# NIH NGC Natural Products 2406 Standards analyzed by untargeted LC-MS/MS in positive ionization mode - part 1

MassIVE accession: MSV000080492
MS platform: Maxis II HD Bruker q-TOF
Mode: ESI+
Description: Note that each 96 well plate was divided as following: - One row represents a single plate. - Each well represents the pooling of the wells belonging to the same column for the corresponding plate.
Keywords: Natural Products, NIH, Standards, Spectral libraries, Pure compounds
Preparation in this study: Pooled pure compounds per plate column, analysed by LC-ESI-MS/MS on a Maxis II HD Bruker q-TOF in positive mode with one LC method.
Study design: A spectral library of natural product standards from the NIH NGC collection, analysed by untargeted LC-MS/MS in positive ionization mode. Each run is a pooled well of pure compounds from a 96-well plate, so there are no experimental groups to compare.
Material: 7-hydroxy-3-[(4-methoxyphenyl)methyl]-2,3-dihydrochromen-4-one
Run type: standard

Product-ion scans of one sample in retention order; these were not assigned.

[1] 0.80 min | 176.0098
95.008 100
116.006 41
125.009 39
146.008 38
104.013 32
86.005 32
94.972 7
99.005 6
109.986 6
129.007 5
120.966 5
106.948 4

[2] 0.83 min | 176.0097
95.009 100
104.014 45
172.216 20
86.001 20
95.998 18
125.011 16
87.997 11
77.992 10
86.992 8
116.009 8
146.009 7
105.016 6
117.005 6
79.020 6
158.082 5
98.062 5

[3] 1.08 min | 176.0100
95.009 100
104.011 34
125.013 24
95.999 21
116.008 17
118.000 9
86.983 8
86.005 7
78.991 7
88.994 6
146.007 6

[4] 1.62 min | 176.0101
95.009 100
104.013 56
116.008 27
86.002 18
146.010 11
95.997 9
109.000 6
97.008 5
76.997 4
105.014 4
87.998 4
120.962 4
109.975 4
79.019 3
110.033 3

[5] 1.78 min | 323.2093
137.060 100
323.210 71
250.146 25
267.176 12
179.061 10
122.036 9
292.167 7
114.102 6
94.041 6
251.146 5
72.080 5
85.053 5
268.174 4
177.056 4
187.005 3
315.959 3
125.001 3

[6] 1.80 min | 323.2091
137.060 100
323.209 35
250.147 20
182.985 9
179.069 9
169.911 8
156.115 8
166.967 7
184.138 7
184.980 7
97.076 6
153.898 5
135.077 5
180.070 5
139.065 5
139.010 4
170.859 4
138.065 4
159.005 4
186.923 4
251.148 4
178.019 3

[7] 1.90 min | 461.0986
379.039 100
361.021 47
287.057 35
310.057 34
253.056 24
85.028 23
343.028 21
319.063 13
384.021 13
173.012 12
314.208 11
326.003 11
292.044 10
267.062 10
349.067 10
97.028 10
309.174 10
404.026 9
103.054 9
153.018 9
378.973 9
380.042 8

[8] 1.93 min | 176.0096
95.010 100
104.016 40
86.004 36
116.006 29
77.988 6
109.986 6
78.995 5
86.995 5
96.984 5
99.009 5
96.012 5
76.998 5
125.010 4

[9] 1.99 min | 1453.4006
287.057 100
433.116 50
288.060 16
595.170 11
434.118 9
115.039 5
727.211 3

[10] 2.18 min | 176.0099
95.010 100
104.015 59
116.005 25
86.003 21
86.992 18
77.986 7
70.047 6
89.872 6
116.994 5
109.990 5
107.990 5
82.909 5
99.002 4
105.002 4
96.000 4
146.004 3

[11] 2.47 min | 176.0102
95.008 100
104.014 95
86.003 44
116.006 35
125.010 33
96.003 24
118.992 13
146.011 12
137.007 12
107.001 11
80.008 11
116.998 9
108.897 9
76.997 8
86.987 8
102.953 4

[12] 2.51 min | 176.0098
95.010 100
104.014 63
86.004 55
116.004 18
96.004 12
125.010 11
76.999 11
77.988 9
116.091 8
99.002 7
107.000 6
117.005 5
87.989 5
146.005 5
